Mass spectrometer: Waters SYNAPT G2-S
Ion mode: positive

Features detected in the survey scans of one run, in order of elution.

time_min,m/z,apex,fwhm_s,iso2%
8.98,771.487,1.9e4,20,-
8.98,727.460,6.6e3,20,-
8.98,463.276,3.2e3,17,-
9.04,283.225,1.2e4,16,-
9.04,595.382,1.1e4,20,-
9.04,327.252,7.3e3,20,-
9.04,551.355,4.0e3,12,-
9.04,228.233,3.1e3,16,-
9.10,331.225,1.2e4,15,-
9.10,375.251,8.0e3,15,-
9.10,313.214,2.3e3,28,-
9.17,309.204,2.6e4,13,-
9.17,350.267,7.8e3,16,-
9.17,363.251,3.6e3,16,-
9.17,282.279,3.0e3,20,-
9.17,311.220,2.3e3,16,-
9.31,517.370,2.5e3,25,-
9.37,341.267,4.3e4,17,-
9.37,297.241,3.4e4,17,-
9.37,385.293,2.6e4,17,-
9.37,429.319,1.2e4,17,-
9.37,473.346,2.6e3,17,-
9.37,491.297,2.6e3,12,-
9.51,144.103,2.7e3,122,-
9.51,557.094,2.2e3,17,50
9.57,311.256,7.8e4,15,-
9.57,355.282,1.9e4,15,-
9.57,327.230,5.4e3,15,-
9.57,256.264,3.1e3,20,-
9.57,371.256,2.4e3,15,-
9.65,399.308,1.0e4,17,-
9.65,443.334,7.0e3,33,-
9.65,337.235,4.5e3,17,-
9.65,487.360,3.3e3,37,-
9.65,270.280,2.9e3,17,-
9.71,369.262,3.4e3,17,-
9.79,669.622,2.6e3,13,-
9.79,184.890,2.3e3,100,-
9.85,325.272,1.3e4,17,-
9.85,170.097,6.2e3,239,-
9.93,545.403,4.7e3,15,-
9.93,501.376,2.4e3,12,-
9.98,550.629,1.6e4,20,-
9.98,369.298,8.9e3,17,-
9.98,311.127,4.3e3,20,7
9.98,413.323,3.9e3,17,-
10.04,696.648,3.1e3,12,-
10.18,284.295,3.0e3,17,-
10.32,383.314,3.3e3,17,-
10.51,524.359,2.6e3,20,-
10.65,413.266,3.8e4,17,-
10.65,429.239,2.2e4,17,11
10.73,393.297,5.3e3,17,-
10.79,173.079,6.9e3,247,-
10.79,553.380,3.4e3,12,-
10.93,338.342,5.2e3,12,-
11.06,582.400,3.1e3,13,-
11.20,441.298,6.8e3,28,7
11.20,457.271,5.7e3,25,11
11.59,217.105,6.5e3,247,-
11.67,273.168,3.7e3,238,-
11.93,357.147,3.0e3,45,-
12.14,215.126,4.0e3,233,-
12.40,610.183,1.9e4,15,45
12.40,631.112,6.4e3,15,50
12.40,125.083,2.7e3,235,-
12.40,317.121,2.6e3,238,-
12.53,537.354,2.8e3,12,-
12.53,521.380,2.2e3,12,-
12.81,229.142,5.3e3,243,-
12.87,684.202,6.2e3,20,47
12.87,705.131,4.5e3,15,50
13.14,467.205,3.2e3,17,-
13.14,102.128,3.0e3,20,-
13.22,258.900,5.1e3,28,-
13.22,128.144,3.3e3,20,-
13.22,122.925,2.9e3,15,-
13.22,666.823,2.4e3,15,-
13.28,242.926,1.0e4,15,-
13.28,230.141,6.3e3,20,-
13.28,362.927,6.1e3,15,-
13.28,446.888,5.9e3,15,-
13.28,378.900,5.4e3,15,-
13.28,103.956,3.6e3,178,-
13.28,462.861,3.2e3,15,-
13.28,786.823,3.1e3,12,-
13.28,566.887,2.8e3,12,-
13.28,106.951,2.7e3,20,-
13.28,194.118,2.7e3,20,-
13.28,802.796,2.6e3,12,-
13.28,394.874,2.5e3,15,-
13.28,582.862,2.5e3,15,-
13.28,514.876,2.5e3,15,-
13.28,144.983,2.4e3,24,-
13.28,838.835,2.4e3,12,-
13.28,734.810,2.3e3,15,-
13.28,213.111,2.3e3,243,-
13.28,174.938,2.3e3,20,-
13.34,124.088,2.3e4,15,-
13.34,118.087,1.0e4,20,-
